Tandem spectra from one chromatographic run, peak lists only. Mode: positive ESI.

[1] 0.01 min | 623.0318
- 269.9257 4
- 287.9358 5
- 289.9302 6
- 290.9147 5
- 291.9272 5
- 311.9352 4
- 331.9458 10
- 351.9496 8
- 353.9416 5
- 393.9627 20
- 413.9714 12
- 415.9683 10
- 455.9835 16
- 457.9772 5
- 475.9912 19
- 477.9846 33
- 540.0045 91
- 541.0063 9
- 558.0148 33
- 623.0322 100

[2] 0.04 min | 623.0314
- 125.9673 4
- 289.9308 6
- 290.9142 5
- 291.9253 4
- 311.9342 5
- 331.9440 11
- 351.9512 9
- 353.9477 5
- 373.9590 6
- 393.9639 19
- 395.9614 4
- 413.9702 13
- 415.9648 12
- 455.9822 21
- 457.9778 6
- 475.9883 23
- 477.9845 38
- 478.9810 4
- 540.0047 100
- 541.0066 11
- 558.0148 33
- 623.0322 95

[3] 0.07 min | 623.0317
- 269.9247 4
- 287.9345 4
- 289.9317 7
- 309.9391 4
- 331.9451 9
- 351.9501 6
- 353.9464 4
- 393.9620 22
- 413.9708 12
- 415.9650 14
- 455.9827 17
- 457.9766 6
- 475.9892 19
- 477.9834 34
- 478.9764 4
- 540.0039 100
- 541.0072 12
- 558.0145 32
- 559.0171 4
- 623.0314 99

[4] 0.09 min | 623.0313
- 125.9673 5
- 289.9301 6
- 331.9453 10
- 351.9502 7
- 393.9647 21
- 413.9699 11
- 415.9678 11
- 455.9829 19
- 457.9774 6
- 475.9899 20
- 477.9846 34
- 540.0031 91
- 541.0069 10
- 558.0142 30
- 623.0316 100

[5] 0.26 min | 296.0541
- 71.0415 3
- 86.0675 20
- 87.0714 2
- 104.0590 1
- 104.0798 100
- 105.0829 5
- 106.0846 1
- 112.8701 1
- 117.9800 1
- 161.9737 5
- 163.9722 1
- 211.0556 2
- 236.1326 6
- 236.9760 16
- 237.1367 3
- 238.9756 2
- 296.0551 8

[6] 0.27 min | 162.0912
- 58.0299 4
- 60.0495 2
- 70.0309 2
- 84.0153 3
- 84.9985 58
- 102.0638 84
- 103.0116 88
- 103.0679 3
- 104.0148 2
- 160.1136 5
- 162.0918 100

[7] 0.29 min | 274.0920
- 70.0339 4
- 84.0525 3
- 110.0437 2
- 112.0617 2
- 116.0453 2
- 118.0597 2
- 140.9892 2
- 144.0790 8
- 146.0699 8
- 158.0729 2
- 171.0226 2
- 171.0594 2
- 175.0979 12
- 187.0173 100
- 188.0218 6
- 189.0167 8
- 195.0960 2
- 198.0959 3
- 200.0645 2
- 215.0155 2
- 215.1189 2
- 274.0903 12

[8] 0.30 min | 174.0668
- 68.0180 6
- 69.0005 2
- 70.0335 14
- 71.0173 2
- 82.0345 1
- 86.0302 7
- 96.0162 26
- 110.0338 6
- 111.0287 2
- 114.0289 100
- 115.0143 2
- 115.0323 3
- 116.0429 1
- 128.0483 2
- 130.0726 1
- 174.0631 2

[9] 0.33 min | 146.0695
- 60.0220 1
- 68.0158 2
- 69.0018 10
- 83.0302 4
- 84.0517 4
- 86.0306 100
- 87.0148 42
- 88.0183 2
- 104.0433 2
- 111.0290 10
- 128.0561 3
- 144.0797 4
- 146.0697 17

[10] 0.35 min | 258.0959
- 84.0147 5
- 84.0503 6
- 84.9995 3
- 86.0669 23
- 98.9562 8
- 104.0798 42
- 112.0237 7
- 114.0299 3
- 124.0144 100
- 124.9749 62
- 125.0183 6
- 126.0401 4
- 130.0258 25
- 147.0533 8
- 152.0492 2
- 153.0339 4
- 154.0634 4
- 166.0417 12
- 171.0417 5
- 181.0288 2
- 184.0542 36
- 258.0948 6

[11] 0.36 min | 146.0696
- 60.0232 2
- 69.0012 9
- 70.0349 3
- 72.0138 2
- 77.0057 1
- 81.0417 1
- 81.9975 1
- 83.0290 3
- 84.0511 7
- 86.0309 100
- 87.0148 34
- 87.0348 2
- 91.0255 2
- 95.0279 1
- 103.0273 4
- 104.0453 2
- 111.0272 8
- 121.0445 2
- 128.0562 4
- 144.0252 1
- 144.0784 5
- 146.0687 16

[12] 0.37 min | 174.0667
- 68.0173 5
- 69.0030 3
- 70.0335 8
- 71.0278 7
- 82.0369 1
- 83.0304 3
- 85.0481 1
- 86.0301 13
- 87.0142 18
- 88.0593 2
- 96.0164 23
- 110.0322 5
- 111.0279 2
- 114.0291 100
- 115.0121 3
- 115.0323 5
- 128.0498 4
- 172.0972 1
- 174.0654 2

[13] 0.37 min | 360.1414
- 84.0534 8
- 84.9987 89
- 86.0670 19
- 91.0100 10
- 97.0002 43
- 99.0165 15
- 103.0121 7
- 109.0016 35
- 115.0126 14
- 116.0447 9
- 127.0133 82
- 129.0775 13
- 130.0244 11
- 130.0635 8
- 136.0380 48
- 145.0266 100
- 147.0925 9
- 163.0390 23
- 185.0771 14
- 187.0906 11
- 255.0651 8
- 314.1405 7

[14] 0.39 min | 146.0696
- 69.0032 6
- 70.0332 5
- 84.0162 4
- 84.0513 17
- 86.0304 100
- 87.0154 38
- 91.0253 10
- 98.0310 6
- 98.9778 4
- 111.0264 6
- 117.0312 4
- 120.0547 5
- 128.0247 16
- 129.0199 6
- 144.0458 4
- 144.0791 4
- 146.0685 8

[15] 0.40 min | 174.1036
- 68.0187 8
- 69.0030 5
- 70.0340 17
- 71.0299 17
- 83.0316 5
- 84.0510 7
- 86.0299 27
- 87.0149 46
- 96.0167 31
- 98.0355 5
- 110.0332 5
- 110.9496 3
- 111.0293 6
- 114.0286 100
- 114.0726 3
- 115.0136 3
- 115.0330 6
- 116.0461 3
- 128.0437 7
- 128.0872 4
- 130.0413 7
- 174.1027 27

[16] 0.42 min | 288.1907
- 70.0336 56
- 86.0668 30
- 98.0327 21
- 112.0610 35
- 116.0448 18
- 130.0691 11
- 140.0586 8
- 152.0480 21
- 158.0698 15
- 159.0067 9
- 166.1026 10
- 172.0871 8
- 175.0985 100
- 203.1226 12
- 212.0735 13
- 212.1099 13
- 225.1550 11
- 228.1549 12
- 229.1387 28
- 230.0871 11
- 271.1628 33
- 288.1906 56

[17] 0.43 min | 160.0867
- 59.0168 7
- 69.0031 7
- 70.0376 4
- 83.0305 6
- 84.9988 4
- 86.0303 35
- 94.0399 4
- 97.0483 7
- 101.0322 100
- 103.0242 4
- 111.0301 8
- 126.0779 4
- 128.0579 6
- 135.0102 3
- 158.0628 5
- 160.0856 13

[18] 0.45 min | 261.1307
- 70.0338 6
- 84.0154 10
- 84.0508 21
- 84.9989 100
- 86.0024 7
- 86.0307 4
- 86.0667 49
- 110.0404 4
- 118.0590 4
- 129.0756 4
- 130.0247 10
- 130.0595 4
- 142.0635 4
- 143.0379 4
- 144.0786 40
- 145.0270 11
- 145.0534 5
- 145.0818 5
- 148.0388 12
- 185.0620 6
- 201.0840 8
- 203.0714 5

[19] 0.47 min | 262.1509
- 70.0334 5
- 84.0156 5
- 84.0515 12
- 84.9988 100
- 86.0019 4
- 86.0667 12
- 101.0313 3
- 103.0112 7
- 120.0567 3
- 129.0533 3
- 129.0784 5
- 130.0264 6
- 130.0618 3
- 138.0708 3
- 144.0786 25
- 145.0280 5
- 148.0395 3
- 159.0425 5
- 170.9753 3
- 201.0836 6
- 203.0756 5
- 262.1526 24

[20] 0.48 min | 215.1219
- 70.0335 40
- 72.0489 37
- 84.9302 7
- 84.9988 12
- 95.0308 5
- 111.0159 4
- 114.0284 4
- 116.0448 100
- 117.0493 4
- 121.0512 20
- 122.0452 6
- 123.0662 5
- 135.0656 6
- 136.0599 6
- 138.0791 30
- 139.0814 8
- 154.0741 4
- 155.0484 5
- 181.0779 5
- 182.0733 47
- 183.0915 13
- 215.1216 8

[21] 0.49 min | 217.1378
- 70.0336 16
- 71.0378 2
- 72.0494 100
- 73.0537 4
- 84.9309 2
- 84.9993 8
- 86.0301 2
- 91.0266 3
- 116.0448 43
- 117.0485 2
- 118.0584 4
- 120.0544 2
- 121.0495 2
- 123.0666 4
- 126.0653 2
- 126.9827 2
- 134.0581 2
- 139.0807 4
- 147.0678 4
- 183.0772 5
- 184.0952 2
- 215.1189 2

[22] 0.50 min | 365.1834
- 86.0660 17
- 96.0165 8
- 128.0830 10
- 138.0315 7
- 144.0420 6
- 164.0857 50
- 165.0899 7
- 168.0452 19
- 168.0807 10
- 194.0985 15
- 196.1146 16
- 203.1209 13
- 212.1101 38
- 213.1096 8
- 216.0690 12
- 230.1225 100
- 231.1277 7
- 281.1363 92
- 282.1384 15
- 311.1498 9
- 329.1598 23
- 347.1711 8

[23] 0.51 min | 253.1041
- 91.0250 5
- 93.0382 5
- 103.0268 20
- 110.0464 8
- 112.0606 5
- 113.9401 5
- 120.0552 100
- 121.0550 10
- 123.0196 16
- 124.0136 5
- 134.0686 6
- 136.0508 15
- 137.0488 9
- 147.0207 8
- 162.0389 8
- 162.0798 8
- 165.0388 10
- 183.0169 5
- 189.1208 6
- 190.9738 6
- 193.0800 7
- 195.0944 13

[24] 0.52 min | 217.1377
- 70.0335 33
- 72.0496 100
- 77.0068 3
- 84.0507 7
- 84.9994 4
- 86.0659 3
- 91.0253 3
- 98.0339 4
- 101.0326 4
- 112.0851 3
- 114.0311 3
- 116.0448 37
- 120.0540 3
- 121.0042 3
- 121.0753 3
- 129.0790 3
- 131.0300 3
- 136.0660 2
- 136.9046 3
- 145.0760 4
- 175.1013 2
- 177.1060 3

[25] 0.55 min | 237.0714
- 91.0251 6
- 94.0365 6
- 98.9797 5
- 104.0221 6
- 117.0322 2
- 118.0395 49
- 119.0427 5
- 120.0192 18
- 128.0244 3
- 132.0199 17
- 136.0520 37
- 146.0372 100
- 147.0397 8
- 148.0167 8
- 148.0455 2
- 150.0321 7
- 156.0230 1
- 164.0499 2
- 174.0351 33
- 175.0385 2
- 192.0463 4
- 202.0340 2

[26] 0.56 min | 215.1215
- 70.0338 42
- 72.0502 48
- 84.0154 5
- 84.9269 8
- 86.0296 5
- 88.0472 4
- 93.0385 6
- 105.0423 4
- 111.0526 4
- 116.0447 100
- 117.0481 4
- 121.0510 5
- 135.0307 10
- 136.0351 4
- 138.0965 5
- 145.0527 19
- 153.0425 8
- 154.0646 6
- 154.9835 4
- 163.0271 4
- 182.0727 8
- 215.1199 6

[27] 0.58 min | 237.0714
- 91.0257 8
- 94.0372 10
- 98.9796 4
- 104.0220 6
- 117.0325 4
- 118.0396 43
- 119.0433 3
- 120.0192 21
- 128.0244 5
- 132.0200 15
- 136.0516 38
- 137.0546 2
- 146.0375 100
- 147.0401 8
- 148.0166 8
- 148.0491 2
- 150.0324 4
- 156.0211 4
- 174.0349 35
- 175.0350 2
- 192.0458 4
- 202.0315 2

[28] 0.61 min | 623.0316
- 289.9319 4
- 331.9437 9
- 351.9503 6
- 393.9638 16
- 413.9719 10
- 415.9650 13
- 455.9813 17
- 457.9777 4
- 475.9908 18
- 477.9850 31
- 540.0042 91
- 541.0066 8
- 558.0168 23
- 623.0325 100

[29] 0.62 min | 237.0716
- 84.0492 4
- 91.0261 5
- 94.0353 6
- 98.9804 8
- 104.0213 5
- 110.0325 4
- 110.0465 4
- 117.0309 4
- 118.0392 40
- 120.0179 24
- 122.0717 4
- 130.9765 8
- 132.0194 23
- 136.0528 19
- 137.0527 3
- 146.0369 100
- 146.0729 4
- 147.0407 6
- 148.0152 5
- 150.0313 6
- 165.0877 4
- 174.0351 31

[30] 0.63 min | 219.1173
- 60.0129 5
- 67.0209 3
- 69.9969 6
- 86.0671 100
- 87.0705 2
- 90.0258 5
- 94.0339 2
- 95.0208 5
- 96.0542 4
- 97.9954 6
- 110.9539 2
- 124.0500 13
- 128.0827 4
- 132.0764 23
- 142.0633 5
- 145.0538 5
- 156.0789 3
- 173.1080 13
- 177.0594 2
- 184.0792 4
- 201.1093 2
- 202.0890 5

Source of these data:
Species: Cortinarius causticus
MS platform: impact HD
Sample: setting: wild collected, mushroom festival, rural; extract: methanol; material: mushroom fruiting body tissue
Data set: Mount Pisgah Mushrooms 2019 Samples
Tags: Mushrooms, Mount Pisgah
MassIVE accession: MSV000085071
